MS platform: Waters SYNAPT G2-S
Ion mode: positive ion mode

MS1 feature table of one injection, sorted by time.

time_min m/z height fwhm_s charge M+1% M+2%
18.66 268.977 2.1e2 8 - - -
18.68 802.246 4.6e2 3 - - -
18.69 500.475 3.4e2 13 - - -
18.69 321.127 2.6e2 13 - - -
18.73 226.175 3.0e2 8 - - -
18.74 441.167 2.3e2 17 - - -
18.74 407.176 2.0e2 10 - - -
18.76 376.927 4.6e2 17 - - -
18.76 217.104 2.4e2 13 - - -
18.76 689.182 2.2e2 14 - - -
18.78 836.217 4.6e2 15 - - -
18.78 301.016 4.2e2 7 - - -
18.78 344.981 2.9e2 9 - - -
18.78 348.321 2.6e2 20 - - -
18.80 502.487 2.0e2 19 - - -
18.80 534.917 2.0e2 7 - - -
18.81 420.963 4.5e2 20 - - -
18.81 783.146 4.2e2 17 - - -
18.81 571.593 2.7e2 16 - - -
18.81 591.381 1.9e2 9 - - -
18.84 633.106 4.0e2 6 - - -
18.84 277.101 3.2e2 8 - - -
18.84 321.130 3.0e2 10 - - -
18.84 285.037 2.7e2 9 - - -
18.84 282.047 2.1e2 7 - - -
18.84 637.462 2.0e2 26 - - -
18.86 158.977 3.4e2 7 - - -
18.86 631.113 2.4e2 14 - - -
18.86 332.305 2.0e2 12 - - -
18.88 341.016 4.5e2 8 - - -
18.88 123.039 2.5e2 6 - - -
18.89 394.435 4.0e2 5 - - -
18.89 803.235 3.2e2 14 - - -
18.89 497.230 2.0e2 11 - - -
18.91 474.459 3.2e2 30 - - -
18.93 436.938 5.7e2 15 - - -
18.93 227.004 3.7e2 15 - - -
18.93 226.007 3.6e2 13 - - -
18.93 332.351 2.3e2 15 - - -
18.93 321.125 2.2e2 30 - - -
18.93 324.983 2.2e2 43 - - -
18.94 725.219 4.0e2 11 1 43 -
18.94 139.121 3.1e2 7 - - -
18.94 409.177 2.6e2 10 - - -
18.94 297.042 2.2e2 13 - - -
18.96 452.912 3.9e2 11 - - -
18.96 614.167 3.9e2 8 - - -
18.98 282.051 3.5e2 14 - - -
18.98 366.404 3.5e2 22 - - -
18.98 392.901 2.9e2 20 - - -
19.00 342.015 2.5e2 35 - - -
19.00 346.342 2.3e2 12 - - -
19.00 534.916 2.0e2 6 - - -
19.01 472.445 3.6e2 22 - - -
19.01 255.977 2.6e2 24 - - -
19.01 180.979 2.3e2 8 - - -
19.03 278.950 5.9e2 24 - - -
19.03 374.371 2.0e2 10 - - -
19.05 539.155 3.7e2 21 - - -
19.05 804.235 2.5e2 19 - - -
19.05 231.250 2.0e2 6 - - -
19.06 571.595 3.6e2 17 - - -
19.06 159.016 3.1e2 14 - - -
19.06 258.964 2.8e2 13 - - -
19.08 171.148 2.9e2 13 - - -
19.08 226.010 2.8e2 13 - - -
19.08 324.987 2.6e2 12 - - -
19.08 307.060 2.4e2 22 - - -
19.08 329.030 2.1e2 42 - - -
19.08 375.210 2.1e2 18 - - -
19.08 214.251 2.0e2 7 - - -
19.11 436.940 6.2e2 35 - - -
19.11 284.043 3.2e2 35 - - -
19.11 727.219 2.6e2 14 - - -
19.11 240.000 2.4e2 12 - - -
19.11 306.304 2.4e2 15 - - -
19.11 268.976 2.3e2 16 - - -
19.11 253.223 2.2e2 16 - - -
19.13 429.086 3.5e2 7 - - -
19.13 278.954 3.2e2 10 - - -
19.13 709.126 3.2e2 37 - - -
19.13 221.082 2.8e2 45 - - -
19.13 382.993 2.4e2 23 - - -
19.13 345.005 2.4e2 12 - - -
19.13 258.959 2.1e2 10 - - -
19.14 786.224 3.4e2 13 - - -
19.14 689.188 3.1e2 14 - - -
19.14 709.115 2.7e2 19 - - -
19.16 274.972 2.9e2 9 - - -
19.16 416.031 2.5e2 16 - - -
19.16 708.114 2.4e2 8 - - -
19.18 326.963 2.8e2 47 - - -
19.18 332.351 2.0e2 12 - - -
19.18 216.939 2.0e2 13 - - -
19.18 266.032 1.9e2 15 - - -
19.20 528.502 3.5e2 8 - - -
19.20 529.509 3.2e2 11 - - -
19.21 307.052 3.1e2 11 - - -
19.21 130.932 2.2e2 11 - - -
19.21 160.985 1.9e2 14 - - -
